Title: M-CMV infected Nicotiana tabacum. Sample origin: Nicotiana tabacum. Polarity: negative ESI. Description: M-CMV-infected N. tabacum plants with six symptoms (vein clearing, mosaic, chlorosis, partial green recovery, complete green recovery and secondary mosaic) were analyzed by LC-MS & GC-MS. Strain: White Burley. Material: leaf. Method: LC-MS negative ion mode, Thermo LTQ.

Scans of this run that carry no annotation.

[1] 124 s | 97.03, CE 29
strong (>30%): 96.73
weak (<5%): 52.63

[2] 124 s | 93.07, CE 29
strong (>30%): 92.72
medium (5-30%): 91.78

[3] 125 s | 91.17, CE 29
strong (>30%): 90.79
weak (<5%): 72.05

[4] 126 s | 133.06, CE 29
strong (>30%): 132.90
weak (<5%): 115.02

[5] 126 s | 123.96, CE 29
strong (>30%): 61.69 79.59
medium (5-30%): 104.91 123.83
weak (<5%): 59.75 91.94 103.99

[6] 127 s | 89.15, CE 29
strong (>30%): 88.76
weak (<5%): 74.85

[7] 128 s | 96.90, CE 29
strong (>30%): 96.73
weak (<5%): 52.64

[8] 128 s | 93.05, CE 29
strong (>30%): 92.74
weak (<5%): 71.94 75.09

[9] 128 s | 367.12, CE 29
strong (>30%): 191.00
medium (5-30%): 192.01 193.03
weak (<5%): 173.05

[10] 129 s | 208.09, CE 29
strong (>30%): 164.03
medium (5-30%): 119.93 121.06 146.02 190.01
weak (<5%): 118.91 144.99 165.01 188.95 190.97

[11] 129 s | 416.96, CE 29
strong (>30%): 208.00

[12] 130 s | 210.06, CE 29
strong (>30%): 164.16 164.90
medium (5-30%): 119.94 120.87 121.87 145.97 146.91 166.02 190.87
weak (<5%): 189.84
